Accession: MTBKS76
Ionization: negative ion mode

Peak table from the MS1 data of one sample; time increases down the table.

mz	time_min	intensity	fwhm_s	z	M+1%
692.788	23.96	1.1e4	12	2	68
439.183	23.96	8.4e3	20	1	15
653.780	23.96	7.2e3	12	2	55
635.791	23.96	4.6e3	12	2	67
329.398	23.96	4.1e3	12	-	-
1262.563	23.96	3.5e3	15	1	72
810.347	23.96	2.8e3	12	2	66
680.807	23.96	2.7e3	12	-	-
350.918	23.96	2.4e3	284	-	-
661.406	23.96	2.3e3	284	-	-
329.649	23.96	2.3e3	12	-	-
745.777	24.00	1.2e4	12	2	78
1226.586	24.00	5.3e3	15	1	61
207.060	24.00	5.2e3	486	-	-
162.954	24.00	4.4e3	499	-	-
613.180	24.00	2.7e3	39	1	35
676.754	24.00	2.2e3	9	-	-
739.173	24.03	1.2e4	14	1	32
463.125	24.07	1.2e4	12	1	23
845.150	24.07	5.5e3	12	1	33
625.179	24.07	4.1e3	14	-	-
661.156	24.07	4.1e3	14	-	-
337.093	24.07	3.6e3	26	-	-
335.593	24.07	3.1e3	12	-	-
885.197	24.07	2.4e3	10	-	-
663.155	24.07	2.3e3	21	1	30
839.229	24.12	5.3e3	45	1	33
478.061	24.12	2.5e3	332	-	-
356.935	24.16	2.4e3	304	-	-
595.169	24.21	1.3e4	14	1	31
655.240	24.21	4.7e3	14	1	23
641.175	24.21	2.5e3	16	-	-
509.225	24.30	1.5e4	17	1	23
408.077	24.30	5.1e3	14	-	-
333.026	24.30	2.6e3	17	-	-
577.213	24.30	2.4e3	17	-	-
801.213	24.35	7.1e3	14	1	28
755.207	24.35	4.2e3	17	1	32
307.140	24.35	3.3e3	19	-	-
365.182	24.44	1.0e4	17	1	17
413.150	24.48	3.6e3	16	-	-
657.170	24.53	2.0e4	14	1	26
611.164	24.53	1.6e4	27	1	28
403.162	24.53	6.5e3	17	1	24
449.110	24.53	4.5e3	14	1	22
725.158	24.53	3.3e3	14	1	38
335.078	24.53	3.0e3	17	-	-
628.265	24.53	2.7e3	14	1	36
536.255	24.58	2.2e3	14	-	-
640.136	24.63	2.1e4	14	1	30
329.088	24.63	9.7e3	22	1	14
662.180	24.63	3.3e3	14	2	59
662.119	24.63	3.2e3	14	-	-
375.094	24.63	3.0e3	19	-	-
475.126	24.63	2.1e3	14	-	-
839.229	24.72	5.8e3	16	1	40
775.833	24.72	3.0e3	13	2	90
419.122	24.72	2.1e3	16	-	-
841.208	24.81	4.9e3	13	1	33
385.115	24.81	3.8e3	18	-	-
579.231	24.88	6.7e3	17	1	29
304.113	24.88	2.2e3	301	-	-
613.180	24.93	1.5e4	12	1	34
759.820	24.93	8.8e3	12	2	63
1110.541	24.93	3.8e3	12	-	-
862.210	24.93	2.8e3	12	-	-
431.193	24.96	1.4e4	17	1	18
743.293	25.00	2.6e3	14	1	31
775.835	25.05	4.2e3	14	2	74
845.240	25.05	2.3e3	16	-	-
771.203	25.08	8.5e3	14	1	28
551.148	25.08	7.0e3	16	1	26
817.210	25.08	2.9e3	14	1	46
445.171	25.12	7.9e3	18	1	19
188.592	25.12	2.2e3	16	-	-
887.252	25.16	4.0e3	13	1	45
680.288	25.16	3.0e3	20	1	54
625.145	25.16	2.3e3	20	-	-
759.820	25.23	1.1e4	10	2	81
1312.589	25.26	5.2e3	30	-	-
609.148	25.26	3.4e3	16	-	-
871.151	25.26	3.3e3	39	-	-
809.180	25.30	1.7e4	51	-	-
337.094	25.30	1.0e4	16	1	23
963.161	25.30	6.6e3	53	-	-
447.094	25.30	3.8e3	57	1	25
611.164	25.30	3.5e3	16	-	-
1090.306	25.30	3.0e3	37	-	-
858.322	25.30	3.0e3	10	-	-
370.596	25.33	2.0e4	49	2	35
247.066	25.33	9.1e3	49	3	33
877.168	25.33	3.2e3	42	1	39
346.678	25.33	2.3e3	42	-	-
962.167	25.36	4.6e3	39	-	-
640.265	25.36	3.6e3	12	1	40
823.117	25.40	3.2e3	35	1	36
219.966	25.40	2.8e3	365	-	-
923.174	25.40	2.6e3	34	1	51
917.157	25.40	2.6e3	35	-	-
1091.310	25.40	2.1e3	28	-	-
714.821	25.42	1.9e4	13	2	64
847.811	25.42	1.6e4	13	2	67
755.813	25.42	1.3e4	11	2	61
380.415	25.42	1.1e4	13	2	33
825.807	25.42	5.6e3	9	2	74
1086.424	25.42	3.5e3	11	2	67
789.808	25.42	2.7e3	11	2	52
737.824	25.46	1.5e4	13	2	65
380.666	25.46	7.8e3	13	-	-
828.816	25.46	6.0e3	13	1	32
782.841	25.46	4.1e3	9	-	-
253.779	25.46	4.0e3	13	-	-
881.804	25.46	3.7e3	13	2	89
912.885	25.46	3.5e3	11	2	74
964.165	25.46	3.1e3	41	-	-
777.168	25.49	1.2e4	44	1	37
1344.616	25.49	1.2e4	11	1	62
639.158	25.49	7.2e3	11	1	31
810.183	25.49	6.3e3	42	1	29
593.153	25.49	4.5e3	13	1	40
694.804	25.49	3.9e3	13	2	54
509.225	25.49	3.4e3	17	-	-
821.119	25.49	2.7e3	44	-	-
565.158	25.49	2.3e3	52	-	-
961.163	25.52	1.0e4	51	-	-
739.176	25.55	2.1e3	51	1	42
325.097	25.58	3.8e3	15	-	-
335.078	25.61	4.7e3	11	-	-
1380.573	25.64	3.2e3	9	1	81
1488.558	25.64	3.0e3	25	-	-
656.796	25.64	2.9e3	30	-	-
1100.691	25.64	2.8e3	331	-	-
775.279	25.64	2.2e3	18	-	-
1312.585	25.67	2.2e4	11	1	66
687.797	25.67	1.6e4	11	2	83
678.792	25.67	8.2e3	11	2	87
1085.922	25.67	2.2e3	13	2	107
160.957	25.70	7.4e3	338	-	-
943.318	25.70	5.9e3	1033	-	-
787.233	25.70	5.4e3	13	1	43
789.806	25.70	5.4e3	7	2	58
162.954	25.70	5.1e3	122	-	-
662.180	25.70	4.2e3	13	-	-
579.173	25.70	2.3e3	49	-	-
839.228	25.70	2.1e3	28	1	42
847.809	25.73	2.7e4	11	2	82
737.823	25.73	2.3e4	11	2	66
220.959	25.73	1.9e4	912	-	-
755.812	25.73	1.9e4	11	2	71
380.414	25.73	1.9e4	11	2	32
380.665	25.73	1.3e4	11	-	-
253.612	25.73	9.1e3	11	3	36
825.806	25.73	8.8e3	11	2	65
828.814	25.73	8.4e3	13	2	78
1317.610	25.73	8.3e3	32	-	-
881.804	25.73	7.1e3	9	2	86
253.779	25.73	6.3e3	11	-	-
912.381	25.73	5.9e3	9	2	97
782.840	25.73	4.4e3	11	2	88
778.786	25.73	4.4e3	13	-	-
1430.650	25.73	3.6e3	7	-	-
648.799	25.73	3.5e3	7	-	-
1268.594	25.73	3.4e3	32	-	-
777.787	25.73	3.1e3	17	2	89
519.173	25.76	8.7e3	13	-	-
641.174	25.76	4.4e3	28	-	-
612.052	25.76	3.3e3	42	-	-
272.065	25.76	3.0e3	45	-	-
843.794	25.76	2.4e3	9	-	-
826.201	25.79	6.2e3	12	-	-
727.210	25.79	2.7e3	14	-	-
768.783	25.79	2.3e3	26	2	50
713.793	25.83	9.0e3	27	2	62
634.034	25.83	2.9e3	40	-	-
657.170	25.83	2.6e3	19	-	-
594.140	25.83	2.6e3	8	1	37
219.966	25.83	2.4e3	28	-	-
339.901	25.83	2.2e3	28	-	-
1382.594	25.86	1.5e4	27	1	72
577.252	25.86	1.5e4	18	1	30
773.218	25.86	7.1e3	14	1	32
393.085	25.89	1.1e4	45	-	-
414.064	25.89	5.9e3	49	1	22
749.327	25.89	3.4e3	23	2	60
393.177	25.89	3.1e3	16	-	-
691.306	25.89	2.9e3	8	-	-
394.078	25.89	2.9e3	21	-	-
329.125	25.89	2.4e3	16	-	-
595.168	25.93	4.3e3	39	-	-
196.041	25.93	2.6e3	38	-	-
833.363	25.96	3.2e3	331	-	-
643.227	25.96	2.8e3	19	-	-
841.854	25.99	6.4e3	23	2	78
843.223	25.99	2.4e3	11	-	-
1272.593	26.03	5.0e3	17	1	77
877.167	26.06	1.1e4	12	1	36
300.028	26.06	5.1e3	9	-	-
939.136	26.06	5.0e3	13	-	-
821.118	26.08	2.0e4	12	1	33
871.151	26.08	1.8e4	12	1	36
923.174	26.08	1.3e4	12	1	46
1029.151	26.08	1.2e4	10	1	41
1134.283	26.08	8.0e3	7	-	-
825.151	26.08	7.8e3	13	1	42
1213.387	26.08	7.7e3	12	-	-
799.150	26.08	7.4e3	9	-	-
839.160	26.08	6.8e3	7	-	-
983.147	26.08	6.7e3	12	-	-
741.120	26.08	5.2e3	12	-	-
404.591	26.08	4.8e3	8	-	-
1090.304	26.11	1.8e4	12	1	74
917.157	26.11	1.7e4	12	1	47
845.156	26.11	1.2e4	15	-	-
763.172	26.11	8.6e3	15	1	34
427.595	26.11	8.4e3	12	-	-
185.299	26.11	8.3e3	12	-	-
1112.289	26.11	8.1e3	7	-	-
804.187	26.11	7.9e3	12	-	-
1305.579	26.11	6.4e3	12	-	-
985.142	26.11	5.2e3	10	-	-
1376.995	26.14	1.5e4	8	-	-
739.175	26.14	1.4e4	14	1	35
1268.590	26.17	2.4e4	9	1	63
1304.557	26.17	2.2e4	8	-	-
1306.568	26.17	1.3e4	9	-	-
1350.527	26.17	1.2e4	11	-	-
1038.885	26.17	7.2e3	9	-	-
221.067	26.17	5.7e3	16	-	-
943.387	26.17	4.8e3	13	-	-
864.280	26.17	4.0e3	24	-	-
592.050	26.17	3.1e3	14	-	-
1401.582	26.19	2.4e4	6	2	102
1488.566	26.19	2.4e4	8	1	81
892.894	26.19	1.8e4	8	2	88
747.787	26.19	1.2e4	9	2	72
1383.092	26.19	1.1e4	6	-	-
340.151	26.19	1.0e4	9	-	-
438.210	26.19	9.8e3	9	-	-
1398.563	26.19	7.5e3	6	1	89
691.300	26.19	7.5e3	4	-	-
1444.557	26.19	6.9e3	4	-	-
1374.561	26.19	5.7e3	6	-	-
696.758	26.19	5.1e3	9	-	-
601.146	26.19	4.6e3	14	-	-
729.258	26.19	3.8e3	11	-	-
719.242	26.19	3.8e3	16	-	-
609.147	26.19	2.8e3	11	-	-
674.784	26.21	2.5e4	9	2	69
539.176	26.21	1.9e4	18	1	21
339.901	26.21	1.4e4	9	-	-
656.796	26.21	1.3e4	11	-	-
691.158	26.21	1.2e4	13	-	-
693.154	26.21	9.3e3	11	-	-
1358.632	26.21	8.5e3	9	-	-
1372.557	26.21	6.5e3	6	-	-
831.350	26.21	5.6e3	13	-	-
820.299	26.24	3.7e3	22	-	-
493.099	26.27	9.2e3	10	-	-
839.226	26.27	4.7e3	13	-	-
465.104	26.29	4.5e3	9	-	-
590.055	26.29	3.5e3	62	-	-
658.794	26.33	2.3e4	12	2	62
841.853	26.33	1.4e4	11	2	81
692.788	26.33	5.1e3	11	-	-
570.070	26.33	3.5e3	62	-	-
380.129	26.33	3.4e3	77	-	-
745.778	26.33	2.8e3	7	-	-
748.826	26.36	2.8e4	11	2	64
1272.590	26.36	1.2e4	9	1	67
715.335	26.36	9.2e3	13	1	48
691.337	26.36	4.4e3	15	1	43
782.821	26.36	3.5e3	11	2	143
1406.652	26.36	2.7e3	11	1	75
761.340	26.39	1.7e4	13	1	42
346.677	26.39	1.4e4	13	2	37
729.329	26.39	1.2e4	13	1	37
565.158	26.39	1.0e4	14	1	29
913.323	26.39	8.4e3	13	1	42
231.120	26.39	6.0e3	13	3	35
707.332	26.39	4.5e3	11	-	-
702.820	26.39	4.5e3	9	2	72
807.347	26.39	4.1e3	11	1	39
773.279	26.39	3.9e3	11	1	42
1086.444	26.39	2.3e3	11	1	101
391.162	26.39	2.3e3	11	-	-
1042.465	26.39	2.3e3	11	-	-
944.319	26.42	2.4e3	45	-	-
1213.681	26.42	2.2e3	65	-	-
579.173	26.45	1.0e4	15	1	33
763.174	26.48	4.7e3	19	1	41
1110.540	26.48	4.2e3	24	-	-
522.040	26.48	4.0e3	13	-	-
785.172	26.51	2.8e4	11	1	40
612.052	26.51	1.6e4	13	1	25
196.041	26.51	1.3e4	13	2	15
634.034	26.51	1.2e4	15	1	28
807.155	26.51	8.8e3	9	1	40
482.051	26.51	7.1e3	15	1	16
428.058	26.51	6.2e3	11	-	-
130.695	26.51	6.1e3	15	-	-
476.035	26.51	5.5e3	17	-	-
528.057	26.51	4.3e3	15	-	-
135.531	26.51	3.9e3	15	-	-
450.040	26.51	3.7e3	15	-	-
791.213	26.51	3.4e3	19	1	36
449.103	26.51	2.9e3	15	-	-
1006.483	26.51	2.5e3	15	1	54
430.055	26.51	2.3e3	11	-	-
544.021	26.54	2.7e3	17	-	-
1272.593	26.58	7.0e3	10	-	-
348.921	26.58	3.6e3	74	-	-
745.778	26.58	2.9e3	10	-	-
460.914	26.58	2.8e3	44	-	-
1049.296	26.58	2.7e3	71	-	-
746.777	26.58	2.5e3	10	2	57
692.788	26.61	5.9e3	10	2	73
687.323	26.61	4.1e3	16	-	-
440.930	26.61	2.9e3	77	-	-
635.792	26.61	2.2e3	18	2	55
701.794	26.64	2.8e4	13	2	66
754.783	26.64	1.7e4	11	2	68
687.797	26.64	1.5e4	10	2	69
644.797	26.64	1.2e4	13	2	61
773.218	26.64	1.0e4	13	1	27
334.152	26.64	5.2e3	11	-	-
843.224	26.64	5.0e3	13	1	45
641.774	26.64	3.9e3	11	2	58
1280.574	26.64	2.8e3	11	1	52
685.760	26.64	2.7e3	11	2	76
441.198	26.64	2.7e3	12	-	-
696.780	26.64	2.5e3	9	-	-
484.078	26.64	2.4e3	45	-	-
222.769	26.64	2.3e3	13	-	-
663.156	26.64	2.2e3	11	-	-
1244.599	26.68	2.2e4	15	1	64
641.175	26.68	2.1e4	15	1	33
595.169	26.68	1.8e4	13	1	28
662.786	26.68	9.4e3	13	2	49
333.901	26.68	7.6e3	13	2	31
621.794	26.68	7.1e3	15	2	63
1358.594	26.68	4.9e3	15	1	59
222.602	26.68	4.1e3	13	3	24
709.163	26.68	3.8e3	13	-	-
462.912	26.68	3.3e3	72	-	-
689.814	26.68	3.3e3	13	-	-
815.140	26.68	3.0e3	13	-	-
735.788	26.68	2.3e3	13	2	112
350.918	26.68	2.2e3	70	-	-
819.354	26.68	2.1e3	13	2	92
286.950	26.71	1.2e4	117	-	-
304.113	26.71	2.3e3	65	-	-
553.289	26.75	4.0e3	23	1	24
1284.594	26.75	2.3e3	13	1	73
356.935	26.75	2.1e3	40	-	-
645.240	26.79	4.2e3	18	1	32
354.937	26.79	3.0e3	77	-	-
751.217	26.79	2.9e3	17	-	-
422.093	26.79	2.3e3	15	-	-
665.232	26.83	3.3e3	18	1	36
438.932	26.83	2.2e3	53	-	-
302.234	26.87	4.3e3	15	-	-
441.171	26.90	2.3e3	17	-	-
681.170	26.93	9.6e3	54	1	33
661.406	26.93	2.5e3	44	-	-
482.051	26.96	7.5e3	19	1	25
450.040	26.96	5.7e3	19	-	-
595.132	26.96	3.3e3	9	-	-
1312.585	26.96	3.0e3	13	1	72
702.022	26.96	2.4e3	19	-	-
579.173	26.99	1.1e4	17	1	34
565.158	26.99	1.0e4	15	1	27
528.057	26.99	6.7e3	17	-	-
611.164	26.99	5.3e3	17	1	32
427.198	26.99	3.9e3	30	-	-
539.176	26.99	2.7e3	21	-	-
924.337	26.99	2.6e3	15	-	-
537.004	26.99	2.5e3	11	-	-
807.154	27.02	2.5e4	13	1	48
196.041	27.02	2.2e4	15	2	19
634.034	27.02	1.8e4	15	1	22
1110.540	27.02	1.4e4	11	1	67
471.188	27.02	1.3e4	21	1	28
612.052	27.02	1.3e4	17	1	30
130.695	27.02	9.8e3	15	3	21
1124.519	27.02	7.9e3	11	1	63
476.035	27.02	7.6e3	17	1	21
763.175	27.02	7.2e3	19	1	35
697.164	27.02	6.2e3	19	1	36
990.275	27.02	5.9e3	11	1	55
864.279	27.02	5.9e3	11	1	51
135.531	27.02	5.8e3	15	-	-
522.040	27.02	5.5e3	17	-	-
826.205	27.02	3.7e3	13	-	-
1006.482	27.02	3.4e3	13	1	73
428.058	27.02	3.0e3	19	-	-
472.008	27.02	2.9e3	19	-	-
392.588	27.02	2.8e3	9	-	-
658.014	27.02	2.7e3	17	-	-
474.006	27.02	2.6e3	17	-	-
1118.288	27.02	2.2e3	11	-	-
